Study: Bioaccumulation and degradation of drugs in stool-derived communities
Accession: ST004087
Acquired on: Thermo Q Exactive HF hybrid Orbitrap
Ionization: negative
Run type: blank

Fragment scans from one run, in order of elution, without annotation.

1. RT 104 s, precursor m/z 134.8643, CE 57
[66.6927,5]
[115.1891,5]
[116.7099,6]
[134.8647,100]

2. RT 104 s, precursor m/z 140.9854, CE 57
[59.6571,99]
[76.8432,83]
[96.6762,100]

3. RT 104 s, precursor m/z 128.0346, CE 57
[106.8550,38]
[128.0347,100]

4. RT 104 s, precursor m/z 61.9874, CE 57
[55.7749,1]
[61.9875,100]

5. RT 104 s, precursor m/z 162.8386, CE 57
[84.9882,5]
[120.9257,5]
[161.1311,4]
[162.8385,100]

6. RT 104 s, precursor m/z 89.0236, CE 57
[54.0686,35]
[56.4624,38]
[59.5540,33]
[89.0234,100]

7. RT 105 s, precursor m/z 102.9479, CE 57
[68.5864,100]
[83.3479,78]
[87.9243,83]

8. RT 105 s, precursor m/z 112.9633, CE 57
[68.9948,100]

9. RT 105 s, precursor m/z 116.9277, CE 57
[54.6358,8]
[99.9249,81]
[116.9278,100]

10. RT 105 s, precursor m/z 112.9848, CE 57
[68.9949,100]
[112.9845,4]

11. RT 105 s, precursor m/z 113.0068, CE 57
[68.9949,100]

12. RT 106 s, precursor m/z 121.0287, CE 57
[78.0713,17]
[80.0987,15]
[97.0326,14]
[100.9199,16]
[121.0288,100]

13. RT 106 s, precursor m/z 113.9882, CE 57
[68.9945,100]
[69.9979,64]
[70.1606,26]
[72.7838,28]
[86.7538,28]
[90.9077,27]

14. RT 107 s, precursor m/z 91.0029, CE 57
[65.1905,100]
[82.5667,95]
[86.9524,97]

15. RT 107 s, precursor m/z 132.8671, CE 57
[63.6197,9]
[92.5951,8]
[93.5980,9]
[112.6002,8]
[114.7352,8]
[132.8671,100]

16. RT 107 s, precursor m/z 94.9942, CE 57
[50.9342,11]
[76.9690,14]
[94.9940,100]

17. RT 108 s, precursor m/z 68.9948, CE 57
[61.6259,3]
[68.9949,100]

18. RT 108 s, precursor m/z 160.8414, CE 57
[83.2797,5]
[88.3345,4]
[99.3485,5]
[116.9284,7]
[160.8416,100]

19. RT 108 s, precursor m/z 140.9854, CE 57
[55.4986,82]
[57.0558,90]
[66.0200,86]
[79.3648,83]
[104.8348,90]
[116.5792,100]

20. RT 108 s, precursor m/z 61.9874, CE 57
[58.3210,1]
[61.9874,100]

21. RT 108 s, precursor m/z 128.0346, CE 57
[51.0178,57]
[77.9183,43]
[80.9984,48]
[104.9318,48]
[128.0345,100]

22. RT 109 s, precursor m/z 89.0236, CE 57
[89.0234,100]

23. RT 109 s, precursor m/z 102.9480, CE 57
[58.0660,84]
[73.9983,100]
[75.8801,90]
[85.2928,95]
[92.2820,89]

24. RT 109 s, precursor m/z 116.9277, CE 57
[50.0258,8]
[67.0192,9]
[73.0287,15]
[75.9426,8]
[99.9250,69]
[116.9278,100]

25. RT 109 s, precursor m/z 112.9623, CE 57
[68.9949,100]

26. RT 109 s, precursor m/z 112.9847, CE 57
[68.9949,100]
[112.9846,4]

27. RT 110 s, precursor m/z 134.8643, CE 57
[88.2657,7]
[100.2392,6]
[104.3259,6]
[134.8647,100]

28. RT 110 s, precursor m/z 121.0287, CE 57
[80.3273,14]
[108.4064,13]
[110.2228,19]
[121.0287,100]

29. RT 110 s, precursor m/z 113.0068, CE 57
[68.9948,100]

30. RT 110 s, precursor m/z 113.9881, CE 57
[53.5341,28]
[68.9946,100]
[69.9978,98]
